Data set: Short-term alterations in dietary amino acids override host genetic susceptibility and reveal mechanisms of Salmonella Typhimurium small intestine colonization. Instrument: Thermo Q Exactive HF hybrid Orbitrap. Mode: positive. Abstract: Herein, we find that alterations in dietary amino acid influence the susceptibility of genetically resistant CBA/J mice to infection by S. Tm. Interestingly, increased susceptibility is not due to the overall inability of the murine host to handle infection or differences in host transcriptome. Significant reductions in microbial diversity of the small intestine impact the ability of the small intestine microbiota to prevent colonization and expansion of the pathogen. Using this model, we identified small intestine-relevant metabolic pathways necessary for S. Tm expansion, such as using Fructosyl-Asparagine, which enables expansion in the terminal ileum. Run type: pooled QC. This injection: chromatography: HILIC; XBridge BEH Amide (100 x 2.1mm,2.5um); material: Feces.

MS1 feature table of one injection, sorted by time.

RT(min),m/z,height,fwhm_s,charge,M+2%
1.21,74.0964,3.6e6,22,-,-
1.21,604.3841,7.3e5,4,1,7
1.21,102.1278,6.5e5,27,-,-
1.22,434.1696,4.6e5,3,1,17
1.23,406.2434,8.5e5,9,1,-
1.23,464.1303,3.4e6,4,-,-
1.23,508.1885,1.1e6,4,1,21
1.23,521.1181,5.7e5,4,-,-
1.23,407.1371,4.3e5,4,-,-
1.24,452.2489,3.8e6,5,1,4
1.24,149.0450,2.0e6,4,1,7
1.24,403.2325,1.2e6,4,1,-
1.24,167.0555,9.0e5,4,-,-
1.24,149.0598,4.7e5,4,-,-
1.24,279.1591,4.4e5,5,-,-
1.25,465.1270,2.2e6,4,1,7
1.25,445.1199,2.0e6,4,1,22
1.25,406.1382,1.8e6,4,-,-
1.25,281.0510,1.6e6,5,1,14
1.25,373.0980,1.3e6,5,-,-
1.25,298.0820,1.2e6,4,-,-
1.25,556.1554,7.2e5,4,1,-
1.25,447.0992,7.0e5,4,1,20
1.25,190.0715,6.3e5,4,-,-
1.25,482.1372,5.7e5,4,-,-
1.25,390.2484,5.5e5,8,-,-
1.25,464.2853,5.3e5,9,1,-
1.25,149.0234,4.7e5,4,-,-
1.25,465.1104,4.4e5,4,-,-
1.25,224.0633,8.8e5,4,-,-
1.25,248.0589,7.8e5,4,-,-
1.25,269.0808,7.1e5,4,-,-
1.25,372.1000,1.6e6,5,-,-
1.25,399.2504,4.9e5,4,-,-
1.25,227.2006,4.6e5,5,-,-
1.26,436.2540,2.9e6,6,1,-
1.26,355.0697,1.9e6,5,-,-
1.26,526.2859,9.9e5,5,1,-
1.26,630.1738,9.6e5,4,1,-
1.26,346.2223,9.6e5,7,1,-
1.26,706.1717,9.4e5,5,1,38
1.26,431.0679,9.3e5,4,1,23
1.26,492.2802,9.1e5,7,1,-
1.26,558.1345,9.1e5,4,1,-
1.26,418.2434,8.3e5,6,1,-
1.26,505.0866,6.8e5,4,-,-
1.26,582.2070,5.9e5,3,1,-
1.26,420.2227,5.8e5,10,-,-
1.26,322.0776,5.7e5,4,-,-
1.26,462.2696,5.6e5,8,-,-
1.26,302.1961,5.4e5,7,-,-
1.26,316.1754,4.6e5,8,-,-
1.26,299.0616,4.3e5,5,-,-
1.26,271.0600,2.5e6,4,1,-
1.26,537.1494,1.3e6,4,-,-
1.26,476.2853,6.7e5,6,-,-
1.26,566.3170,6.2e5,7,-,-
1.26,550.3221,5.0e5,8,1,-
1.26,529.2082,4.4e5,4,-,-
1.27,420.2590,1.2e6,7,-,-
1.27,632.1529,1.0e6,5,1,35
1.27,288.1805,7.6e5,6,-,-
1.27,350.2172,7.5e5,6,-,-
1.27,304.1754,1.1e6,6,1,-
1.27,364.1964,1.0e6,12,1,-
1.27,510.2910,1.0e6,7,1,-
1.27,434.2384,1.0e6,8,1,-
1.27,494.2959,9.7e5,6,-,-
1.27,404.2278,5.7e5,11,-,-
1.27,478.2646,5.6e5,8,-,-
1.28,367.2842,7.8e5,5,-,-
1.28,248.1493,6.2e5,4,-,-
1.28,704.1925,7.6e5,4,1,-
1.28,484.1157,7.2e5,4,-,-
1.28,404.2642,4.8e5,7,-,-
1.28,568.3328,4.7e5,7,-,-
1.28,322.1860,3.2e6,4,1,-
1.28,306.3002,3.0e6,4,1,-
1.28,357.0490,8.9e5,4,-,-
1.28,432.2380,8.3e5,5,-,-
1.28,508.2753,7.7e5,7,1,-
1.28,195.1381,7.4e5,6,-,-
1.28,390.2121,6.8e5,8,-,-
1.28,470.2596,6.7e5,4,-,-
1.28,205.1436,6.0e5,4,-,-
1.28,290.2770,5.8e5,4,-,-
1.28,271.1539,5.6e5,8,-,-
1.28,330.2638,5.5e5,6,-,-
1.28,91.0546,5.2e5,8,-,-
1.28,135.1168,4.7e5,5,-,-
1.29,255.1590,7.4e5,6,-,-
1.29,450.2333,6.5e5,6,-,-
1.29,141.0910,6.1e5,13,-,-
1.29,502.3737,5.0e5,5,-,-
1.29,87.0445,4.8e5,4,-,-
1.29,430.3638,4.7e5,4,-,-
1.29,272.1856,4.6e5,5,-,-
1.29,396.2228,1.3e6,5,1,-
1.29,113.0596,1.2e6,7,-,-
1.29,350.3264,1.2e6,4,-,-
1.29,337.2346,9.0e5,4,-,-
1.29,376.1965,7.6e5,6,-,-
1.29,123.1168,6.1e5,5,-,-
1.29,374.2172,5.6e5,7,-,-
1.29,354.3365,5.4e5,4,-,-
1.29,394.3527,5.4e5,4,-,-
1.29,139.0754,5.2e5,11,-,-
1.29,293.2110,4.7e5,7,-,-
1.29,458.3475,4.6e5,4,-,-
1.29,438.2333,4.6e5,6,-,-
1.29,295.1904,4.6e5,6,-,-
1.29,311.1852,4.3e5,6,-,-
1.30,318.1911,3.7e6,5,-,-
1.30,392.2277,3.0e6,5,1,-
1.30,289.2737,2.9e6,4,-,-
1.30,97.0650,2.3e6,11,-,-
1.30,387.1800,2.1e6,4,1,-
1.30,111.0804,1.8e6,6,-,-
1.30,332.2794,1.7e6,4,1,-
1.30,306.1910,1.5e6,5,1,-
1.30,95.0858,1.5e6,6,-,-
1.30,454.2646,1.4e6,5,1,-
1.30,99.0442,1.4e6,8,-,-
1.30,198.1853,1.4e6,4,-,-
1.30,209.1537,1.3e6,4,1,-
1.30,482.2596,1.2e6,5,-,-
1.30,448.2540,1.1e6,7,-,-
1.30,295.2268,1.0e6,7,1,-
1.30,137.0962,8.9e5,9,-,-
1.30,464.2490,8.6e5,6,1,-
1.30,101.0598,7.8e5,10,-,-
1.30,780.1906,7.8e5,4,1,39
1.30,158.1540,6.9e5,4,-,-
1.30,208.1697,6.8e5,4,-,-
1.30,155.1067,6.6e5,11,-,-
1.30,431.3843,6.4e5,5,-,-
1.30,171.1016,6.0e5,8,-,-
1.30,438.2697,5.9e5,8,-,-
1.30,181.1224,5.5e5,10,-,-
1.30,359.2902,5.5e5,4,-,-
1.30,408.2590,5.4e5,5,-,-
1.30,191.1431,5.1e5,4,-,-
1.30,173.1326,5.0e5,4,-,-
1.30,313.2372,4.8e5,6,-,-
1.30,434.2747,4.8e5,8,-,-
1.30,546.4001,4.7e5,4,-,-
1.30,478.3010,4.4e5,7,-,-
1.30,105.0699,4.4e5,5,-,-
1.30,118.0650,4.3e5,8,-,-
1.30,536.3065,4.2e5,7,-,-
1.30,404.2067,2.9e6,4,1,17
1.30,380.2278,2.5e6,5,1,-
1.30,466.2647,1.6e6,5,1,-
1.30,360.3107,1.2e6,5,1,-
1.30,348.2016,1.2e6,7,1,-
1.30,450.2696,1.1e6,7,-,-
1.30,261.2213,8.1e5,4,-,-
1.30,229.1993,8.0e5,5,-,-
1.30,522.2910,7.7e5,6,-,-
1.30,506.2961,6.1e5,7,-,-
1.30,540.3016,6.0e5,5,-,-
1.30,153.0911,5.9e5,9,-,-
1.30,482.4051,5.7e5,4,-,-
1.30,356.2794,5.6e5,4,-,-
1.30,394.2435,5.3e5,9,-,-
1.30,360.2015,5.2e5,7,-,-
1.30,332.2066,5.2e5,9,-,-
1.30,432.2591,5.2e5,7,-,-
1.30,528.3016,4.9e5,5,-,-
1.30,277.2162,4.8e5,7,-,-
1.30,109.0647,4.7e5,12,-,-
1.30,157.0860,4.6e5,8,-,-
1.30,107.0855,4.5e5,9,-,-
1.30,679.2608,4.5e5,3,-,-
1.30,647.2345,4.4e5,3,-,-
1.30,346.1859,4.3e5,9,-,-
1.31,121.1011,6.7e5,12,-,-
1.31,438.3788,6.1e5,4,-,-
1.31,524.3066,5.2e5,6,-,-
1.31,290.1961,4.7e5,4,-,-
1.31,590.4262,4.6e5,4,1,-
1.31,332.1703,4.5e5,6,-,-
1.31,211.1693,4.3e5,6,-,-
1.31,422.2383,8.0e5,8,-,-
1.31,319.1945,5.7e5,5,-,-
1.31,599.2866,5.4e5,4,-,-
1.31,244.1544,4.2e5,5,-,-
1.32,213.1122,4.4e5,8,-,-
1.32,285.0757,3.0e6,5,1,-
1.32,167.1068,5.9e5,9,-,-
1.32,237.1486,4.2e5,7,-,-
1.32,410.2206,1.9e6,4,-,-
1.32,109.1011,1.3e6,8,-,-
1.32,179.1067,5.2e5,11,-,-
1.32,526.4314,4.5e5,5,-,-
1.33,488.2756,2.0e6,4,1,-
1.33,274.1648,1.3e6,4,1,-
1.33,364.2328,1.2e6,6,-,-
1.33,607.3491,1.1e6,4,1,-
1.33,376.2328,1.0e6,7,1,-
1.33,293.1958,6.1e5,4,-,-
1.33,272.1492,5.5e5,5,-,-
1.33,320.1703,5.3e5,8,-,-
1.33,394.2072,5.3e5,8,-,-
1.33,211.1329,9.0e5,11,-,-
1.33,246.1700,5.0e5,5,-,-
1.33,350.1809,4.5e5,8,-,-
1.34,214.1802,6.4e5,6,-,-
1.34,535.2705,6.4e5,5,1,-
1.34,778.2113,4.6e5,5,-,-
1.34,609.3650,8.6e5,4,-,-
1.34,320.2067,8.5e5,7,1,-
1.34,272.2219,5.6e5,4,-,-
1.34,453.3686,4.4e5,5,-,-
1.34,349.2735,4.2e5,4,-,-
1.35,260.1493,9.6e5,5,-,-
1.35,368.0434,4.5e5,4,-,-
1.36,584.2629,4.8e5,9,-,-
1.37,255.1227,6.7e5,5,-,-
1.37,366.2122,5.7e5,6,-,-
1.37,171.1492,1.4e6,4,1,-
1.37,563.2652,1.3e6,6,1,-
1.37,585.2707,9.3e5,6,1,-
1.37,204.1232,4.9e5,5,-,-
1.38,326.3780,2.2e6,4,1,-
1.38,384.2954,5.7e5,4,-,-
1.38,215.1279,5.5e5,9,-,-
1.38,391.2841,5.2e5,6,-,-
1.38,165.0911,4.9e5,11,-,-
1.38,352.1964,8.7e5,6,1,-
1.38,180.1019,8.5e5,5,-,-
1.38,92.0372,7.5e5,29,-,-
1.38,324.2016,7.1e5,7,-,-
1.38,266.1725,7.1e5,4,-,-
1.38,289.2484,5.6e5,4,-,-
1.38,145.1224,4.3e5,4,-,-
1.39,278.1598,2.8e6,4,1,-
1.39,123.0804,2.5e6,12,1,-
1.39,169.0860,1.9e6,7,-,-
1.39,115.0753,1.2e6,10,-,-
1.39,133.0859,6.7e5,4,-,-
1.39,89.0601,5.7e5,3,-,-
1.39,617.3309,5.7e5,4,-,-
1.39,410.2382,7.4e5,13,-,-
1.39,538.1445,4.9e5,6,1,-
1.39,336.2015,2.7e6,5,1,-
1.39,332.3310,1.9e6,4,1,-
1.39,252.2169,9.2e5,4,1,-
1.39,597.3647,8.2e5,4,1,-
1.39,249.1696,4.5e5,4,-,-
1.40,151.0966,1.6e6,4,-,-
1.40,292.1753,7.3e5,5,1,-
1.40,245.1384,5.6e5,5,-,-
1.40,201.1122,4.7e5,6,-,-
1.41,304.2998,2.8e6,3,1,-
1.41,333.2634,2.4e6,4,1,-
1.41,227.1278,9.7e5,6,1,-
1.41,340.3573,7.6e5,4,1,-
1.41,216.1959,6.7e5,4,1,-
1.41,597.3534,6.2e5,5,-,-
1.41,212.1645,1.6e6,4,1,-
1.41,230.1751,1.3e6,4,1,-
1.41,262.1649,1.0e6,5,1,-
1.41,348.2743,5.2e5,4,-,-
1.41,172.1332,5.1e5,6,-,-
1.41,218.1388,4.8e5,6,-,-
1.42,309.2270,1.5e6,4,1,-
1.42,338.3415,1.2e6,5,1,-
1.42,326.2535,6.6e5,4,1,-
1.42,183.1017,1.8e6,4,1,-
1.42,346.3103,4.9e5,4,-,-
1.42,235.1693,4.7e5,4,-,-
1.43,342.3729,9.5e5,4,1,-
1.43,442.2053,1.2e6,4,1,-
1.44,216.1595,9.0e5,4,-,-
1.44,390.3364,4.9e5,4,1,-
1.45,411.1914,8.0e5,4,1,-
1.45,655.2760,6.4e5,5,-,-
1.45,198.1490,1.5e6,4,1,-
1.45,273.1669,4.6e5,3,-,-
1.46,361.3138,1.1e6,3,1,-
1.46,318.2791,2.6e6,3,1,-
1.46,134.0601,9.6e5,3,-,-
1.47,256.1543,3.1e6,5,1,-
1.47,362.3051,1.4e6,7,1,-
1.47,301.2121,8.4e5,4,1,-
1.47,348.3260,7.1e5,4,1,-
1.47,303.1702,5.5e5,4,-,-
1.48,230.2479,7.7e5,3,1,-
1.48,277.2161,4.7e5,7,-,-
1.49,392.2099,9.8e5,5,1,-
1.49,695.3073,5.6e5,4,1,-
1.49,214.2529,4.5e5,3,-,-
1.49,111.1167,1.3e6,3,1,-
1.49,184.1333,5.8e5,4,-,-
1.50,320.2946,2.3e6,4,1,-
1.50,181.0260,6.2e5,2,-,-
1.51,237.1696,1.8e6,3,1,-
1.51,430.3889,4.6e5,3,1,-
1.52,264.0535,3.8e6,3,1,-
1.52,193.1435,8.7e5,3,-,-
1.52,402.3576,5.0e5,4,-,-
1.53,334.2738,2.5e6,5,1,-
1.53,362.2532,9.1e5,4,-,-
1.53,291.1953,4.7e5,4,-,-
1.53,566.3518,4.2e5,4,-,-
1.53,100.0757,1.5e6,1,-,-
1.53,170.1175,1.2e6,4,-,-
1.53,309.2057,7.7e5,4,1,-
1.53,171.1378,7.5e5,1,-,-
1.53,480.3317,6.2e5,5,-,-
1.53,466.3162,5.9e5,3,-,-
1.53,508.3396,5.4e5,4,-,-
1.53,410.2900,5.3e5,4,-,-
1.53,375.1926,4.4e5,4,-,-
1.54,568.3396,2.4e6,4,-,-
1.54,484.3631,2.0e6,3,1,-
1.54,562.3406,1.7e6,3,1,-
1.54,482.3473,1.4e6,4,1,-
1.54,518.3239,1.1e6,3,-,-
1.54,346.2921,1.0e6,3,-,-
1.54,306.2425,1.0e6,3,-,-
1.54,545.3429,9.7e5,5,-,-
1.54,485.2871,9.6e5,3,1,-
1.54,494.3472,7.0e5,3,1,-
1.54,640.4414,6.9e5,3,1,-
1.54,557.3614,6.8e5,3,-,-
1.54,429.3725,6.7e5,3,-,-
1.54,532.3302,5.8e5,3,-,-
1.54,378.3000,5.3e5,4,-,-
1.54,489.1389,5.3e5,4,-,-
1.54,300.2895,5.3e5,3,-,-
1.54,348.3133,4.9e5,2,-,-
1.54,439.3182,4.6e5,4,-,-
1.54,146.9803,4.4e5,3,-,-
1.54,372.3470,3.7e6,4,1,-
1.54,534.3457,2.8e6,3,1,-
1.54,348.2966,2.6e6,3,-,-
1.54,598.4321,2.5e6,3,1,15
1.54,498.3785,1.7e6,4,1,-
1.54,86.8240,1.6e6,4,-,-
1.54,459.1282,1.4e6,4,1,-
1.54,111.0915,1.3e6,3,-,-
1.54,478.2925,1.2e6,4,-,-
1.54,612.4102,1.2e6,4,1,-
1.54,468.2625,1.2e6,3,1,-
1.54,430.3161,1.1e6,4,1,-
1.54,642.4211,1.0e6,3,-,-
1.54,342.3000,9.3e5,3,-,-
1.54,345.6647,8.7e5,3,-,-
1.54,640.4050,8.5e5,3,1,-
1.54,348.9431,8.5e5,3,-,-
1.54,364.3205,7.4e5,3,-,-
1.54,579.3904,7.2e5,3,1,-
1.54,401.3411,7.0e5,2,-,-
1.54,628.4054,6.9e5,2,1,-
1.54,383.3303,6.7e5,3,-,-
1.54,188.1281,6.5e5,3,-,-
1.54,468.3682,6.3e5,4,-,-
1.54,656.4363,5.6e5,2,-,-
1.54,548.3707,5.6e5,4,-,-
1.54,336.2895,5.3e5,3,-,-
1.54,458.3474,5.3e5,3,-,-
1.54,540.3353,4.9e5,3,-,-
1.54,151.0754,4.2e5,3,-,-
1.55,86.8232,3.0e6,4,-,-
1.55,456.3316,2.2e6,4,-,-
1.55,591.3175,2.0e6,3,1,-
1.55,171.1379,1.3e6,2,-,-
1.55,436.3783,1.2e6,3,-,-
1.55,626.4260,9.7e5,3,1,-
1.55,546.3555,9.1e5,4,1,-
1.55,605.3332,9.0e5,3,1,-
1.55,377.2087,7.9e5,4,-,-
1.55,470.3836,7.3e5,3,1,-
1.55,165.0910,7.1e5,4,-,-
1.55,428.2101,6.4e5,4,1,-
1.55,386.3259,6.3e5,4,-,-
1.55,209.1383,6.0e5,4,-,-
1.55,480.3081,6.0e5,4,-,-
1.55,87.0740,5.5e5,4,-,-
1.55,526.2925,5.5e5,3,-,-
1.55,85.0288,5.4e5,3,-,-
1.55,373.2736,5.2e5,3,-,-
1.55,650.4389,5.0e5,4,-,-
1.55,345.6577,4.4e5,4,-,-
1.55,348.9502,4.3e5,3,-,-
1.55,292.2632,4.2e5,4,-,-
1.55,544.3396,3.4e6,4,-,-
1.55,593.3333,2.7e6,5,1,-
1.55,482.3237,2.4e6,4,1,-
1.55,529.2939,1.8e6,4,1,-
1.55,114.0913,1.6e6,3,-,-
1.55,494.3239,1.6e6,4,1,-
1.55,510.3555,1.5e6,4,1,-
1.55,546.3093,1.1e6,6,1,-
1.55,569.3428,9.3e5,3,1,-
1.55,530.3143,8.4e5,3,1,-
1.55,144.9821,8.1e5,3,-,-
1.55,542.3241,7.6e5,4,1,-
